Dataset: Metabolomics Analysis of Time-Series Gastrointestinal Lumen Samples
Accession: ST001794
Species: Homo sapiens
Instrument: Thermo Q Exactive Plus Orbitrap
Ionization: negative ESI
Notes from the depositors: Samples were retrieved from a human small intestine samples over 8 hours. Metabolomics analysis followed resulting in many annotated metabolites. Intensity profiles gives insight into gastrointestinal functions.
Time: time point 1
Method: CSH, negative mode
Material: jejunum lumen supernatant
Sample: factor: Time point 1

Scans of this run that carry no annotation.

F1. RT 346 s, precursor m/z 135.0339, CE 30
**>50%** 76.7467,87.3513,89.5993,90.7690,93.5218,97.5164,109.6076,118.3869

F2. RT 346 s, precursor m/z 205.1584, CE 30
**>50%** 205.1584
**<15%** 112.4692,155.2722,197.0564

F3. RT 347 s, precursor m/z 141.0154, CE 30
**>50%** 75.1708,103.9109,115.2489,121.0825,122.2117

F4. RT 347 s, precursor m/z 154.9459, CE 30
**>50%** 154.9458
**<15%** 72.9914,105.1264,105.1495

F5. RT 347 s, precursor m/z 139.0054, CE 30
**>50%** 96.9585
**15-50%** 139.0055
**<15%** 102.9427,111.0054

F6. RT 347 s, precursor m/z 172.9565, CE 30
**>50%** 154.9458
**15-50%** 172.9564

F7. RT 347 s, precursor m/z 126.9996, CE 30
**>50%** 126.9033

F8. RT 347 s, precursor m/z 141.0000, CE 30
**>50%** 71.7288,82.4173,97.9936,109.2972

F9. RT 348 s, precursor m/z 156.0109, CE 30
**>50%** 156.0109
**15-50%** 92.0490
**<15%** 79.9795

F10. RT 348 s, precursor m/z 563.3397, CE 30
**>50%** 493.2612

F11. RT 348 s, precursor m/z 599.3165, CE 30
**>50%** 493.2632
**15-50%** 84.0244,120.1141,128.0053,203.2079,218.2030

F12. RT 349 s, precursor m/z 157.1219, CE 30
**>50%** 113.9247,157.1219
**<15%** 75.0070,93.0523,98.9375,117.1442

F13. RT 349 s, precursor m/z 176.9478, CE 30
**>50%** 156.9416
**15-50%** 176.9484
**<15%** 94.9790,158.9382

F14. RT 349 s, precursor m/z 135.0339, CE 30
**>50%** 71.7249,96.2007,98.9735

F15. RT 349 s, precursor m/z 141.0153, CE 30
**>50%** 74.2425,79.3317,92.1523,101.5521

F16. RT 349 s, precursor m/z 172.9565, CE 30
**>50%** 154.9458
**15-50%** 172.9564

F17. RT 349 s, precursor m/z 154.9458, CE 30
**>50%** 154.9458
**<15%** 72.9915,108.1294,134.9743

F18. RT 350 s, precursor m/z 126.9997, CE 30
**>50%** 75.7621,102.1249

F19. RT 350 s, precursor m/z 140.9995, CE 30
**>50%** 71.9761,75.0826,78.0838,91.8795,93.0844,97.8530,104.0780,106.0615

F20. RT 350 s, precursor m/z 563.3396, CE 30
**>50%** 493.2613

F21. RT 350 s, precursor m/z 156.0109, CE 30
**>50%** 156.0109
**15-50%** 92.0490
**<15%** 78.9719,79.9795

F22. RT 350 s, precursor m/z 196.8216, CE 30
**>50%** 99.8872,146.3556,154.9460,176.9274

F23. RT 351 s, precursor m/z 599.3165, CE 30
**>50%** 493.2585
**15-50%** 201.4795
**<15%** 74.9882,79.3074,159.6394,163.3014

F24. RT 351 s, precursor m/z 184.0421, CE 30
**>50%** 184.0419
**<15%** 76.9685,90.9707,94.9792,99.8679,139.8560,166.0314,182.0281

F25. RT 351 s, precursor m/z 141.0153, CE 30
**>50%** 111.8676,134.5094

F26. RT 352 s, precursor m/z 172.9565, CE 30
**>50%** 154.9458
**15-50%** 172.9565

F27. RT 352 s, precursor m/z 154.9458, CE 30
**>50%** 154.9458
**<15%** 72.9914,81.6173,86.3114,104.6403,125.6526

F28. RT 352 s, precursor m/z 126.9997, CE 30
**>50%** 79.8630,96.0443

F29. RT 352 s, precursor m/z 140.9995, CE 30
**>50%** 70.0675,76.1091,85.9291,95.0296,98.0832,104.0144,104.8616,117.9302,121.8479,138.0772

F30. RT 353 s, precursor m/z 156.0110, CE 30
**>50%** 156.0109
**15-50%** 92.0490
**<15%** 79.9796

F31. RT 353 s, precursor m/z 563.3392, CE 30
**>50%** 493.2616

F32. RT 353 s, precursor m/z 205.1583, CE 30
**>50%** 205.1586
**<15%** 77.8749,97.1355

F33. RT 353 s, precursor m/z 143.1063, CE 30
**>50%** 102.1378,143.1061

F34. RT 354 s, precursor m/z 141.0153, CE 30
**>50%** 83.8650,102.8987,104.7849,107.0227,109.8159

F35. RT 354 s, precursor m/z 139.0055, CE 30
**>50%** 96.9585
**15-50%** 139.0052
**<15%** 97.2647,136.9188

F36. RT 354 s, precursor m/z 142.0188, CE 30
**>50%** 83.9370,100.8136,102.1292,103.3310,119.3107

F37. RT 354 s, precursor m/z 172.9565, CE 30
**>50%** 154.9458
**15-50%** 172.9564

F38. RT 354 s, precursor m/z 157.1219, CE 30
**>50%** 113.9246,157.1218
**15-50%** 98.9377
**<15%** 75.0070,89.0228,93.0524

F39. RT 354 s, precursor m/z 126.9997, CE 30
**>50%** 81.5335,101.7104

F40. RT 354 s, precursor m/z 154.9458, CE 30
**>50%** 154.9458
**<15%** 71.2460,72.9915,74.0715,112.3340

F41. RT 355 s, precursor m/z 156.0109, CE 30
**>50%** 156.0109
**15-50%** 92.0490
**<15%** 79.9795

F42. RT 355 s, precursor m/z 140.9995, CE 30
**>50%** 91.9865,96.9576,98.0543,105.7655,138.7745

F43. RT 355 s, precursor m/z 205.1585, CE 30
**>50%** 205.1585
**<15%** 95.1083,97.1082

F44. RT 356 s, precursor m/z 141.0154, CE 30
**>50%** 73.0494,87.4373,127.7321,129.0643

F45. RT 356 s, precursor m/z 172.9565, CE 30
**>50%** 154.9458
**15-50%** 172.9564

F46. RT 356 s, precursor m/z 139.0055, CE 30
**>50%** 96.9585
**15-50%** 139.0055
**<15%** 105.1397,107.6487

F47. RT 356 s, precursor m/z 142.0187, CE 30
**>50%** 72.9197,84.0246,127.7707

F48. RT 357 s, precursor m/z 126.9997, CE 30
**>50%** 90.4209

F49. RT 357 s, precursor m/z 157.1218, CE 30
**>50%** 113.9247,157.1219
**<15%** 75.0071,91.8722,92.0489,93.0524,98.9376,113.0958

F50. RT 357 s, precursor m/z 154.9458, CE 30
**>50%** 154.9458
**<15%** 72.9914,94.5618,122.4530,139.5292

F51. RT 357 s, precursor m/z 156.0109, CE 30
**>50%** 156.0109
**15-50%** 92.0490
**<15%** 79.9795

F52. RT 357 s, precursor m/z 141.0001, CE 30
**>50%** 77.0764,81.2378,88.3181,119.1056

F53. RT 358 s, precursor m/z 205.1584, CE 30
**>50%** 205.1584
**<15%** 84.4252,104.7776,161.5296

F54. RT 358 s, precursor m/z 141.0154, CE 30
**>50%** 70.1753,79.7612,83.5485,83.6616,90.3865

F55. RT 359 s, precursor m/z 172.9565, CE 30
**>50%** 154.9458
**15-50%** 172.9565

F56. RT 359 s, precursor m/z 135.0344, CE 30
**>50%** 97.9605

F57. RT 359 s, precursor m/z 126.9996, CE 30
**>50%** 72.1837,77.0041,109.1313

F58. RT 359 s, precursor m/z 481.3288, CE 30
**>50%** 152.0856,159.9226,168.9243,203.2231,238.2453,343.8581

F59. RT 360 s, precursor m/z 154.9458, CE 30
**>50%** 154.9457
**<15%** 72.9913,92.0489,106.9736

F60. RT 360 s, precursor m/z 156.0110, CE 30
**>50%** 156.0109
**15-50%** 92.0490
**<15%** 79.9795

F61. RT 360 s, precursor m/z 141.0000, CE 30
**>50%** 73.9269,74.1049,82.1367

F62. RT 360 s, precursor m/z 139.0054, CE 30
**>50%** 96.9585
**15-50%** 139.0058
**<15%** 105.8356,107.6703,110.5787

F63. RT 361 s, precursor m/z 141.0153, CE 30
**>50%** 98.4652
